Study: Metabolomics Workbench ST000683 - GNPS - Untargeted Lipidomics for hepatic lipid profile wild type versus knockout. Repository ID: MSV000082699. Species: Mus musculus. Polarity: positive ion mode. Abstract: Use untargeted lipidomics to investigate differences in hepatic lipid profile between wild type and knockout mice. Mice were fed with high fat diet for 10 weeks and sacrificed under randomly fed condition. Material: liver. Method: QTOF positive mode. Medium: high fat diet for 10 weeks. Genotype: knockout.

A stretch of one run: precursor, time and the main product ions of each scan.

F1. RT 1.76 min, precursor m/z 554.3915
mz:104.1075, int:22
mz:184.0728, int:108
mz:478.3293, int:68
mz:496.3405, int:1000
mz:554.3920, int:159

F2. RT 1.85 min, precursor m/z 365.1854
mz:149.0245, int:22
mz:222.1252, int:25
mz:264.2126, int:16
mz:279.1587, int:33
mz:281.1605, int:12
mz:282.1589, int:31
mz:305.2060, int:25
mz:305.2230, int:93
mz:319.1946, int:17
mz:320.2920, int:48
mz:323.2432, int:13
mz:330.1912, int:18
mz:347.1864, int:14
mz:347.2298, int:9
mz:347.2535, int:9
mz:347.2824, int:45
mz:348.3300, int:18
mz:365.1865, int:1000

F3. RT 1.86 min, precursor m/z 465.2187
mz:119.0849, int:67
mz:167.0640, int:66
mz:197.0740, int:128
mz:220.1278, int:364
mz:222.1417, int:64
mz:225.0632, int:51
mz:235.1475, int:1000
mz:237.1640, int:337
mz:281.1101, int:146
mz:299.1214, int:89
mz:304.2227, int:60
mz:313.1339, int:106
mz:331.1473, int:658
mz:343.1992, int:95
mz:345.1965, int:134
mz:345.2222, int:52
mz:405.2151, int:103
mz:405.2520, int:52

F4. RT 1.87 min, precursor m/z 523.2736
mz:86.0973, int:33
mz:104.1076, int:211
mz:105.1098, int:58
mz:124.9998, int:52
mz:184.0735, int:1000
mz:185.0766, int:287
mz:340.2929, int:56
mz:505.3487, int:631
mz:521.6935, int:46

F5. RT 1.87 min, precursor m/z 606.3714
mz:124.9995, int:8
mz:184.0732, int:252
mz:282.2746, int:9
mz:302.1331, int:8
mz:325.2108, int:71
mz:326.2150, int:67
mz:530.3611, int:17
mz:546.2721, int:11
mz:548.3721, int:375
mz:571.4282, int:8
mz:606.3720, int:1000

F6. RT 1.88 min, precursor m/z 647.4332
mz:184.0772, int:23
mz:343.1952, int:1000
mz:367.1869, int:59
mz:588.2921, int:28

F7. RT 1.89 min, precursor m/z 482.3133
mz:104.1072, int:256
mz:184.0734, int:152
mz:220.1247, int:51
mz:235.1470, int:165
mz:237.1667, int:60
mz:283.1765, int:79
mz:303.2184, int:47
mz:304.2180, int:39
mz:310.2987, int:45
mz:331.1436, int:83
mz:339.2883, int:222
mz:340.2931, int:201
mz:341.2973, int:1000
mz:362.2546, int:78
mz:421.2645, int:93
mz:464.3062, int:555
mz:465.2099, int:39
mz:465.2318, int:59

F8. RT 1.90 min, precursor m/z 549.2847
mz:59.0628, int:301
mz:86.0945, int:52
mz:104.1072, int:163
mz:119.0836, int:135
mz:124.9970, int:53
mz:162.9571, int:71
mz:184.0725, int:992
mz:185.0741, int:267
mz:437.1860, int:91
mz:448.2870, int:51
mz:489.2151, int:91
mz:489.2398, int:77
mz:489.2600, int:130
mz:490.2397, int:1000
mz:531.3668, int:225
mz:532.2766, int:596
mz:547.6022, int:87

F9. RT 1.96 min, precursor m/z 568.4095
mz:104.1066, int:24
mz:184.0728, int:110
mz:492.3391, int:82
mz:510.3544, int:1000
mz:568.4044, int:183

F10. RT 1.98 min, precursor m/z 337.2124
mz:59.0629, int:1000
mz:151.0998, int:27
mz:156.9811, int:36
mz:170.9957, int:27
mz:236.1407, int:49
mz:254.1125, int:49
mz:254.1513, int:26
mz:279.0931, int:48
mz:319.1957, int:242
mz:319.2934, int:44
mz:320.2269, int:20
mz:320.2903, int:67
mz:320.3109, int:21
mz:337.2142, int:621

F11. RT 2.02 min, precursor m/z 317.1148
mz:59.0636, int:9
mz:87.0444, int:21
mz:98.9699, int:12
mz:102.1037, int:14
mz:119.0871, int:13
mz:215.1342, int:9
mz:216.9577, int:9
mz:231.2592, int:12
mz:233.1469, int:12
mz:256.2595, int:26
mz:256.9680, int:90
mz:257.0464, int:13
mz:257.2699, int:103
mz:268.2366, int:10
mz:282.2059, int:47
mz:300.2242, int:12
mz:300.2576, int:17
mz:317.1138, int:1000

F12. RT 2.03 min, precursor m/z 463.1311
mz:149.0432, int:123
mz:207.0312, int:442
mz:223.0643, int:496
mz:225.0396, int:47
mz:248.9891, int:49
mz:266.9993, int:209
mz:281.0509, int:1000
mz:297.0845, int:521
mz:355.0682, int:360
mz:371.1028, int:324
mz:380.2283, int:46
mz:403.2007, int:53
mz:428.3042, int:87
mz:429.0777, int:49
mz:430.0879, int:55
mz:445.1126, int:67
mz:445.3560, int:61
mz:463.1313, int:233

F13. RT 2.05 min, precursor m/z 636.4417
mz:104.1069, int:27
mz:184.0727, int:229
mz:492.3442, int:54
mz:495.4056, int:37
mz:510.3564, int:1000
mz:554.2761, int:27

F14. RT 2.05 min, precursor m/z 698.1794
mz:184.0752, int:48
mz:521.1383, int:102
mz:580.3560, int:107
mz:594.1646, int:156
mz:638.1555, int:1000
mz:656.1722, int:47
mz:698.1797, int:517

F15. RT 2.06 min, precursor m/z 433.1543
mz:57.0744, int:12
mz:119.0863, int:14
mz:147.0208, int:39
mz:147.1164, int:39
mz:159.0823, int:17
mz:175.0159, int:15
mz:213.1689, int:11
mz:215.1438, int:22
mz:223.0512, int:28
mz:244.9987, int:38
mz:271.2053, int:20
mz:279.1139, int:33
mz:321.0272, int:165
mz:335.1728, int:20
mz:335.1860, int:14
mz:377.0896, int:338
mz:416.2154, int:57
mz:433.1531, int:1000

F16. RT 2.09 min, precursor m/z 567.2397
mz:59.0628, int:103
mz:146.9811, int:8
mz:220.8837, int:7
mz:403.2787, int:6
mz:403.2882, int:9
mz:447.2709, int:70
mz:447.2915, int:25
mz:507.3074, int:7
mz:507.3303, int:18
mz:509.3808, int:39
mz:526.2453, int:43
mz:567.2411, int:1000

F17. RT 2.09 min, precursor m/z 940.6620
mz:59.0674, int:21
mz:410.3789, int:41
mz:417.3273, int:82
mz:452.3858, int:43
mz:473.2530, int:22
mz:530.3622, int:46
mz:532.3389, int:1000
mz:549.3044, int:63
mz:553.2446, int:110
mz:589.3212, int:32
mz:589.3382, int:110
mz:672.2401, int:35
mz:880.3047, int:79
mz:880.5728, int:79

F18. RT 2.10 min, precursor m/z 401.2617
mz:59.0631, int:555
mz:85.0325, int:222
mz:88.1150, int:419
mz:91.0534, int:230
mz:97.0263, int:178
mz:213.1031, int:176
mz:318.1823, int:322
mz:319.2022, int:430
mz:341.0915, int:809
mz:341.1010, int:555
mz:341.1959, int:1000
mz:365.3228, int:862
mz:383.3361, int:236
mz:384.2084, int:708
mz:384.3384, int:354

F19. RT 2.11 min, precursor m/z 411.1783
mz:59.0613, int:206
mz:89.0635, int:379
mz:102.0926, int:135
mz:133.0627, int:1000
mz:133.0872, int:116
mz:187.1464, int:92
mz:197.0854, int:235
mz:215.1136, int:147
mz:261.0436, int:162
mz:296.1801, int:288
mz:296.1974, int:173
mz:310.1684, int:177
mz:323.2470, int:120
mz:327.0735, int:181
mz:369.2015, int:257
mz:370.2100, int:740
mz:375.3163, int:194
mz:394.3431, int:133

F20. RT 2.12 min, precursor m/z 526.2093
mz:89.0607, int:103
mz:133.0851, int:208
mz:177.1116, int:90
mz:221.1351, int:30
mz:223.0507, int:94
mz:239.1503, int:25
mz:283.1723, int:40
mz:327.2014, int:906
mz:385.2699, int:26
mz:397.0577, int:80
mz:453.1253, int:293
mz:509.1854, int:1000
mz:509.4033, int:311
mz:526.2147, int:137

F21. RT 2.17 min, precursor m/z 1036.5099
mz:119.0857, int:35
mz:263.1299, int:22
mz:397.2029, int:54
mz:411.1817, int:30
mz:531.2753, int:1000
mz:548.3004, int:500
mz:1036.5121, int:520

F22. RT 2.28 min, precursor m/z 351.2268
mz:89.0609, int:34
mz:90.0653, int:14
mz:125.0705, int:7
mz:126.0899, int:12
mz:133.0878, int:15
mz:143.1546, int:25
mz:151.0969, int:172
mz:152.0997, int:93
mz:167.1168, int:21
mz:181.0825, int:8
mz:209.1640, int:34
mz:224.1328, int:6
mz:268.2162, int:12
mz:291.2254, int:8
mz:308.1557, int:9
mz:310.1705, int:123
mz:334.3111, int:74
mz:351.2270, int:1000

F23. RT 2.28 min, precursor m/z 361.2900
mz:240.9898, int:24
mz:287.2548, int:23
mz:301.1417, int:80
mz:301.2127, int:1000
mz:361.2924, int:601

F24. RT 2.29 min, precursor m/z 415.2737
mz:295.1952, int:1000
mz:313.2062, int:23
mz:355.2160, int:225

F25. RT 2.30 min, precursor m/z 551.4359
mz:119.0845, int:51
mz:120.0901, int:37
mz:184.0737, int:78
mz:185.0762, int:43
mz:295.1938, int:1000
mz:309.1299, int:24
mz:310.1356, int:26
mz:313.2049, int:35
mz:414.2063, int:23
mz:491.2161, int:28
mz:491.2807, int:21
mz:534.2844, int:187
mz:551.4352, int:846

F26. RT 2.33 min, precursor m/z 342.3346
mz:282.1607, int:32
mz:283.2629, int:878
mz:301.1404, int:1000
mz:301.2123, int:224
mz:302.1457, int:24
mz:325.3030, int:23
mz:342.3384, int:919

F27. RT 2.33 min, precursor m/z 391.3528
mz:59.0620, int:22
mz:71.0866, int:26
mz:113.1322, int:30
mz:121.0290, int:24
mz:149.0235, int:1000
mz:167.0321, int:132
mz:279.1615, int:63

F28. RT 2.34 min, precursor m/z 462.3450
mz:127.0386, int:72
mz:145.0450, int:124
mz:180.0852, int:94
mz:184.0745, int:58
mz:265.2689, int:104
mz:313.2748, int:76
mz:325.0483, int:58
mz:341.0184, int:182
mz:361.2154, int:61
mz:373.2740, int:186
mz:391.2795, int:127
mz:402.1790, int:57
mz:409.2924, int:446
mz:427.3010, int:259
mz:427.3177, int:182
mz:444.3723, int:90
mz:445.2952, int:105
mz:462.3456, int:1000

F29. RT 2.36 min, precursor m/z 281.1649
mz:121.0262, int:28
mz:122.0309, int:43
mz:123.0324, int:29
mz:149.0237, int:568
mz:150.0261, int:832
mz:151.0285, int:1000
mz:184.0733, int:26
mz:192.9592, int:20
mz:205.0802, int:39
mz:205.0933, int:24
mz:206.0898, int:92
mz:207.0904, int:182
mz:281.1640, int:267

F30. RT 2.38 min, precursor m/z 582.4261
mz:104.1077, int:25
mz:184.0731, int:110
mz:506.3617, int:79
mz:524.3708, int:1000
mz:582.4251, int:138

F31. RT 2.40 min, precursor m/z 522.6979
mz:104.1070, int:155
mz:136.9310, int:64
mz:184.0720, int:940
mz:341.3029, int:189
mz:403.1870, int:97
mz:459.2206, int:1000
mz:460.2296, int:223
mz:477.2067, int:146
mz:477.2436, int:144
mz:478.2335, int:65
mz:491.7930, int:259
mz:491.8125, int:191
mz:492.3005, int:223
mz:500.7954, int:228
mz:501.3087, int:341
mz:504.3516, int:228
mz:506.3649, int:323
mz:507.3420, int:117

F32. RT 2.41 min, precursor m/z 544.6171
mz:104.1072, int:812
mz:105.1102, int:205
mz:162.9480, int:309
mz:184.0719, int:1000
mz:266.1640, int:221
mz:290.9582, int:231
mz:459.2276, int:242
mz:485.2535, int:325
mz:485.2775, int:415
mz:506.3011, int:390
mz:506.3501, int:375
mz:506.3766, int:254
mz:507.3631, int:972
mz:508.3996, int:272
mz:509.3898, int:204
mz:514.8084, int:742
mz:527.3298, int:329
mz:542.6038, int:211

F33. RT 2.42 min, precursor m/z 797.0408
mz:104.1071, int:46
mz:184.0717, int:63
mz:487.2815, int:164
mz:488.2858, int:28
mz:506.3514, int:27
mz:506.3744, int:49
mz:507.3544, int:21
mz:524.3679, int:896
mz:525.3806, int:94
mz:546.3538, int:1000
mz:547.3567, int:180
mz:797.0440, int:690

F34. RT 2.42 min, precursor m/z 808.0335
mz:487.2781, int:261
mz:488.2847, int:27
mz:546.3535, int:1000
mz:547.3563, int:173
mz:808.0327, int:193

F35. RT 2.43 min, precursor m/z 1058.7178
mz:104.1068, int:8
mz:184.0727, int:6
mz:487.2781, int:9
mz:506.3582, int:6
mz:524.3691, int:58
mz:525.3732, int:11
mz:538.3879, int:10
mz:546.3513, int:30
mz:547.3594, int:8
mz:797.0482, int:11
mz:797.5433, int:7
mz:1047.7346, int:177
mz:1048.7355, int:49
mz:1055.3346, int:8
mz:1055.6759, int:6
mz:1058.7225, int:1000

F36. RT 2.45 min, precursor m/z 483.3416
mz:311.3138, int:82
mz:341.3051, int:130
mz:342.3092, int:1000
mz:422.2756, int:79
mz:465.3179, int:390

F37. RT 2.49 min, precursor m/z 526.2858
mz:86.0976, int:43
mz:104.1073, int:256
mz:105.1101, int:102
mz:124.9993, int:62
mz:184.0728, int:1000
mz:185.0755, int:443
mz:186.0770, int:314
mz:343.3134, int:62
mz:449.2942, int:40
mz:465.2332, int:79
mz:508.3661, int:818
mz:524.7030, int:75
mz:526.2802, int:99

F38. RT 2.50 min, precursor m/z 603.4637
mz:321.2101, int:1000
mz:603.4673, int:763

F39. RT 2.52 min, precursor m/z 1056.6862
mz:104.1070, int:14
mz:487.2833, int:65
mz:488.2897, int:15
mz:504.3044, int:26
mz:524.3748, int:55
mz:524.3915, int:26
mz:525.3646, int:19
mz:532.3340, int:16
mz:546.3556, int:459
mz:547.3569, int:92
mz:562.3261, int:111
mz:1001.5710, int:27
mz:1023.5519, int:20
mz:1023.5772, int:17
mz:1024.5859, int:26
mz:1043.6349, int:32
mz:1044.6503, int:14
mz:1056.6791, int:1000

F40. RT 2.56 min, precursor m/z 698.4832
mz:184.0723, int:64
mz:506.3608, int:59
mz:524.3718, int:1000
mz:526.1843, int:27
mz:581.2442, int:40
mz:582.2462, int:147
mz:637.3035, int:51
mz:638.1588, int:57
mz:638.3103, int:523
mz:698.4828, int:674

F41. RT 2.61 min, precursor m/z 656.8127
mz:337.0197, int:24
mz:395.0913, int:27
mz:471.1214, int:20
mz:525.1752, int:41
mz:526.1917, int:49
mz:527.1858, int:102
mz:528.1865, int:53
mz:581.2417, int:179
mz:582.2491, int:106
mz:583.2485, int:403
mz:584.2504, int:269
mz:616.1726, int:70
mz:637.3066, int:529
mz:638.3074, int:103
mz:639.3116, int:972
mz:640.3151, int:1000
mz:654.3323, int:85
mz:656.8085, int:185

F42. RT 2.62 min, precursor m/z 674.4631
mz:184.0744, int:87
mz:267.1213, int:159
mz:323.1844, int:197
mz:415.1811, int:151
mz:433.1828, int:197
mz:471.2344, int:137
mz:489.2466, int:207
mz:527.2971, int:286
mz:533.3896, int:192
mz:545.3088, int:473
mz:557.1466, int:52
mz:583.3712, int:60
mz:601.3719, int:254
mz:614.1844, int:1000
mz:616.1799, int:796
mz:639.4570, int:47
mz:657.4282, int:67
mz:657.4471, int:43

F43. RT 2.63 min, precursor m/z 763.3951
mz:85.0782, int:18
mz:110.0733, int:14
mz:126.1089, int:11
mz:127.0981, int:481
mz:143.1531, int:16
mz:485.2104, int:15
mz:547.3550, int:16
mz:616.1818, int:91
mz:616.2034, int:20
mz:643.2913, int:23
mz:643.3252, int:26
mz:659.3004, int:23
mz:659.4196, int:17
mz:703.2412, int:41
mz:703.2860, int:39
mz:703.4363, int:63
mz:746.4946, int:11
mz:763.3989, int:1000

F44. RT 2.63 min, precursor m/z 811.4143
mz:175.1190, int:1000
mz:811.4163, int:843

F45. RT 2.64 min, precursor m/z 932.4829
mz:581.2423, int:117
mz:637.3065, int:1000
mz:654.3334, int:456
mz:932.4861, int:133

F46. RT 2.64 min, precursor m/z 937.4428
mz:301.1419, int:367
mz:659.2880, int:1000
mz:937.4409, int:971

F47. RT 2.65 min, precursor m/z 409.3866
mz:89.0606, int:155
mz:133.0849, int:175
mz:134.0895, int:49
mz:149.0253, int:29
mz:151.0959, int:40
mz:177.1108, int:52
mz:178.1159, int:27
mz:195.1217, int:760
mz:196.1256, int:400
mz:327.2267, int:33
mz:391.3477, int:46
mz:392.2948, int:33
mz:392.3446, int:1000

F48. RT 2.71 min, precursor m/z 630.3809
mz:100.1109, int:84
mz:119.0851, int:69
mz:263.1219, int:62
mz:281.0474, int:22
mz:307.1221, int:32
mz:371.0982, int:45
mz:397.1841, int:31
mz:397.2032, int:56
mz:411.1778, int:48
mz:531.2694, int:292
mz:548.3612, int:31
mz:570.1727, int:31
mz:570.3638, int:50
mz:571.2741, int:28
mz:572.3452, int:25
mz:587.3123, int:44
mz:600.3128, int:32
mz:630.3774, int:1000

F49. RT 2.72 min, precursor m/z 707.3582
mz:71.0621, int:145
mz:184.0723, int:293
mz:185.0776, int:35
mz:301.1326, int:34
mz:429.2260, int:26
mz:581.2330, int:37
mz:592.5263, int:25
mz:637.3079, int:27
mz:637.3339, int:33
mz:647.1491, int:46
mz:647.2825, int:12
mz:647.2950, int:33
mz:647.3626, int:12
mz:647.3967, int:22
mz:649.4004, int:12
mz:672.1293, int:26
mz:690.4254, int:21
mz:707.3567, int:1000

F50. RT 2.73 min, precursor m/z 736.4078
mz:100.1125, int:71
mz:184.0726, int:32
mz:353.2700, int:6
mz:379.2760, int:39
mz:380.2826, int:46
mz:429.3669, int:50
mz:617.1583, int:10
mz:617.1881, int:11
mz:618.1829, int:72
mz:637.3012, int:11
mz:640.1410, int:23
mz:676.1547, int:9
mz:676.2374, int:42
mz:676.3384, int:5
mz:678.4605, int:28
mz:678.4891, int:23
mz:734.0748, int:7
mz:736.4100, int:1000

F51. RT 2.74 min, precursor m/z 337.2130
mz:59.0624, int:1000
mz:254.1468, int:21
mz:279.0947, int:44
mz:337.2127, int:569

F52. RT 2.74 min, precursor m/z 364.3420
mz:89.0605, int:222
mz:133.0861, int:100
mz:151.0960, int:1000
mz:281.1924, int:23
mz:347.3137, int:460
mz:364.3370, int:786

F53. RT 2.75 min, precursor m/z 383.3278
mz:59.0662, int:10
mz:84.0814, int:9
mz:102.0924, int:16
mz:128.9531, int:8
mz:145.1044, int:8
mz:157.1000, int:12
mz:180.9715, int:7
mz:223.1037, int:8
mz:247.2436, int:21
mz:271.2238, int:8
mz:301.1414, int:330
mz:323.2191, int:41
mz:323.3068, int:12
mz:324.1614, int:9
mz:365.3209, int:22
mz:383.3317, int:1000

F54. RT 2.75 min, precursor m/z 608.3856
mz:88.1100, int:19
mz:125.0028, int:23
mz:149.0246, int:29
mz:184.0726, int:134
mz:205.0840, int:19
mz:279.1573, int:19
mz:313.1465, int:96
mz:330.1808, int:14
mz:341.3042, int:80
mz:355.0731, int:15
mz:399.3085, int:12
mz:449.3513, int:16
mz:449.3690, int:31
mz:467.3389, int:223
mz:467.3683, int:44
mz:550.3928, int:41
mz:591.3311, int:9
mz:608.3884, int:1000

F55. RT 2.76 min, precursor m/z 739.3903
mz:101.1086, int:311
mz:102.1282, int:1000
mz:103.1365, int:344
mz:321.2216, int:188
mz:409.1708, int:121
mz:461.3296, int:161
mz:553.2626, int:774
mz:582.2410, int:397
mz:615.1327, int:111
mz:624.5129, int:274
mz:635.2156, int:113
mz:638.3088, int:699
mz:666.3774, int:116
mz:666.4384, int:116
mz:679.2796, int:156
mz:679.4580, int:117
mz:679.5112, int:663
mz:722.4576, int:683

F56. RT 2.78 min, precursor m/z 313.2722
mz:57.0708, int:24
mz:59.0645, int:33
mz:65.0419, int:32
mz:91.0549, int:776
mz:121.0288, int:43
mz:149.0228, int:1000
mz:184.0968, int:21
mz:205.0826, int:270
mz:211.1703, int:23
mz:212.0941, int:61
mz:212.1221, int:28
mz:226.1624, int:45
mz:239.0705, int:43
mz:295.1041, int:48
mz:295.2460, int:20
mz:296.2067, int:72
mz:296.2436, int:34
mz:313.2721, int:410

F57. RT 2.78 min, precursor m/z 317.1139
mz:81.0745, int:10
mz:98.9728, int:11
mz:136.9339, int:17
mz:196.9479, int:15
mz:197.0737, int:10
mz:197.0856, int:10
mz:197.0980, int:13
mz:212.9724, int:16
mz:234.0830, int:6
mz:256.9662, int:89
mz:264.2482, int:18
mz:275.1873, int:12
mz:282.1317, int:18
mz:282.2377, int:49
mz:282.2632, int:24
mz:300.1749, int:19
mz:300.2116, int:19
mz:317.1142, int:1000

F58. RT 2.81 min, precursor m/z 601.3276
mz:71.0615, int:185
mz:71.0675, int:95
mz:87.0455, int:15
mz:133.0848, int:76
mz:143.1492, int:29
mz:177.1143, int:28
mz:199.1268, int:8
mz:327.2012, int:29
mz:415.2326, int:22
mz:416.2456, int:22
mz:454.3726, int:34
mz:520.3309, int:12
mz:541.3166, int:68
mz:541.3533, int:37
mz:584.0327, int:13
mz:584.4302, int:52
mz:592.9430, int:64
mz:601.3294, int:1000

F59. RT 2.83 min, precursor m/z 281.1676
mz:121.0301, int:30
mz:122.0314, int:40
mz:123.0366, int:39
mz:149.0232, int:555
mz:150.0270, int:791
mz:151.0280, int:1000
mz:205.0817, int:37
mz:206.0875, int:47
mz:206.1006, int:22
mz:207.0927, int:172
mz:219.0757, int:24

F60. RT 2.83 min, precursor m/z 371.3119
mz:59.0620, int:1000
mz:101.0599, int:94
mz:129.0475, int:180
mz:129.0555, int:218
mz:167.0837, int:96
mz:168.1088, int:97
mz:197.1005, int:236
mz:248.9944, int:88
mz:267.0024, int:213
mz:308.2993, int:65
mz:310.3112, int:99
mz:311.1770, int:99
mz:336.2579, int:68
mz:353.2833, int:140
mz:353.3164, int:105
mz:354.3441, int:930
mz:355.0602, int:70
mz:355.0869, int:70

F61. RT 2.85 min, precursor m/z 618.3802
mz:88.1134, int:205
mz:119.0874, int:13
mz:184.0762, int:7
mz:382.1727, int:14
mz:455.3345, int:17
mz:477.3532, int:38
mz:499.1405, int:12
mz:501.2955, int:41
mz:520.2673, int:8
mz:531.2766, int:44
mz:555.2377, int:8
mz:557.1932, int:12
mz:558.1581, int:16
mz:558.3533, int:12
mz:559.1705, int:72
mz:560.3778, int:25
mz:601.4462, int:13
mz:618.3781, int:1000

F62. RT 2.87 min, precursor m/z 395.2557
mz:59.0648, int:23
mz:117.1050, int:16
mz:167.0792, int:6
mz:196.1282, int:7
mz:224.1457, int:30
mz:321.2062, int:71
mz:321.2218, int:105
mz:335.0144, int:82
mz:335.2130, int:32
mz:335.2263, int:9
mz:335.3491, int:27
mz:336.2975, int:64
mz:377.3336, int:101
mz:395.2565, int:1000

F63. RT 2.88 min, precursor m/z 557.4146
mz:159.0770, int:135
mz:223.0635, int:186
mz:224.0659, int:148
mz:225.0591, int:153
mz:269.9919, int:134
mz:281.0503, int:121
mz:283.0449, int:153
mz:356.0708, int:254
mz:357.0695, int:406
mz:358.0701, int:443
mz:372.1031, int:375
mz:373.0983, int:445
mz:374.1008, int:754
mz:484.1992, int:129
mz:540.1546, int:140
mz:540.2614, int:1000
mz:548.8954, int:114
mz:557.4187, int:493

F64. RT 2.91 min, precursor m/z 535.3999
mz:59.0628, int:22
mz:89.0610, int:42
mz:133.0855, int:58
mz:137.0466, int:20
mz:145.1082, int:23
mz:177.1172, int:74
mz:256.9615, int:37
mz:265.1717, int:22
mz:309.2057, int:25
mz:414.7610, int:28
mz:415.2658, int:23
mz:453.1699, int:29
mz:475.3123, int:55
mz:503.3013, int:20
mz:518.2581, int:31
mz:526.8829, int:336
mz:527.3942, int:148
mz:535.4012, int:1000

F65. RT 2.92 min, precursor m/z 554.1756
mz:207.0313, int:112
mz:223.0630, int:251
mz:266.9987, int:184
mz:281.0507, int:228
mz:297.0826, int:54
mz:341.0200, int:34
mz:355.0704, int:700
mz:371.1018, int:1000
mz:445.1199, int:30
mz:519.1366, int:62
mz:537.1490, int:101
mz:554.1740, int:316

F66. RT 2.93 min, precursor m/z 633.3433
mz:59.0629, int:72
mz:103.0853, int:83
mz:492.3690, int:127
mz:498.1334, int:72
mz:498.1575, int:186
mz:555.1512, int:53
mz:556.1553, int:172
mz:557.1829, int:78
mz:571.1818, int:550
mz:573.1653, int:58
mz:573.2333, int:64
mz:573.2872, int:56
mz:574.1628, int:58
mz:615.1618, int:80
mz:615.1867, int:54
mz:616.1748, int:1000
mz:618.1697, int:188
mz:633.3438, int:683

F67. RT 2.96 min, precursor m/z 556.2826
mz:207.0321, int:97
mz:223.0635, int:190
mz:224.0628, int:77
mz:225.0613, int:159
mz:266.9987, int:113
mz:268.9976, int:138
mz:281.0505, int:119
mz:282.0513, int:66
mz:283.0490, int:173
mz:355.0695, int:279
mz:356.0698, int:175
mz:357.0693, int:755
mz:371.1014, int:327
mz:372.1025, int:222
mz:373.1008, int:1000
mz:521.1435, int:69
mz:539.1494, int:153
mz:539.2594, int:306

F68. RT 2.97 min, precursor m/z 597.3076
mz:59.0623, int:155
mz:60.0645, int:8
mz:219.1676, int:9
mz:301.1477, int:5
mz:455.1418, int:24
mz:537.2343, int:14
mz:597.3120, int:1000

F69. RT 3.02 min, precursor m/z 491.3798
mz:59.0633, int:89
mz:101.1068, int:160
mz:133.0852, int:112
mz:177.1137, int:127
mz:306.1301, int:152
mz:362.1877, int:364
mz:362.2215, int:108
mz:373.2382, int:89
mz:418.2445, int:210
mz:418.2614, int:189
mz:431.2446, int:99
mz:435.1688, int:177
mz:447.2826, int:112
mz:448.2897, int:270
mz:473.3208, int:96
mz:474.3160, int:1000
mz:474.3521, int:97
mz:482.8656, int:526

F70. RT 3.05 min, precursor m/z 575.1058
mz:59.0621, int:53
mz:149.0223, int:250
mz:150.0255, int:84
mz:205.0856, int:175
mz:206.0906, int:99
mz:279.1621, int:426
mz:280.1627, int:374
mz:297.1940, int:43
mz:387.3055, int:86
mz:433.1578, int:28
mz:450.9544, int:19
mz:480.0289, int:26
mz:499.3516, int:30
mz:512.9978, int:17
mz:514.9318, int:23
mz:517.3728, int:17
mz:531.1859, int:17
mz:575.1053, int:1000

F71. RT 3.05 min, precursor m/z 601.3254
mz:71.0606, int:1000
mz:89.0613, int:149
mz:101.1118, int:306
mz:133.0833, int:295
mz:416.2577, int:266
mz:454.3882, int:406
mz:481.2034, int:334
mz:481.2189, int:382
mz:503.3194, int:195
mz:524.0863, int:399
mz:541.1224, int:405
mz:541.1848, int:152
mz:541.2324, int:304
mz:541.3589, int:152
mz:557.2615, int:205
mz:559.3625, int:206
mz:583.4128, int:210
mz:584.4517, int:210

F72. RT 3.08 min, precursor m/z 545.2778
mz:119.0876, int:26
mz:144.9525, int:25
mz:165.0355, int:24
mz:183.0407, int:129
mz:184.0797, int:42
mz:185.0788, int:21
mz:229.0027, int:346
mz:361.1000, int:26
mz:379.1023, int:96
mz:435.1705, int:1000
mz:468.3215, int:30
mz:485.1229, int:30
mz:545.2780, int:358

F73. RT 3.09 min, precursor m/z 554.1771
mz:207.0302, int:86
mz:223.0630, int:270
mz:266.9969, int:161
mz:281.0493, int:263
mz:297.0823, int:59
mz:341.0198, int:53
mz:355.0706, int:694
mz:369.9081, int:27
mz:371.1006, int:1000
mz:420.1963, int:34
mz:429.0822, int:31
mz:445.1195, int:36
mz:519.1332, int:35
mz:519.1525, int:47
mz:536.4268, int:31
mz:537.1558, int:54
mz:537.3464, int:28
mz:554.1757, int:315

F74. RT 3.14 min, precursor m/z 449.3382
mz:59.0625, int:454
mz:104.9929, int:32
mz:117.0122, int:20
mz:147.0195, int:24
mz:149.0325, int:13
mz:165.0323, int:13
mz:171.1517, int:16
mz:243.0193, int:101
mz:315.2349, int:39
mz:366.2318, int:17
mz:367.2844, int:488
mz:389.2640, int:138
mz:417.1630, int:38
mz:449.3364, int:1000
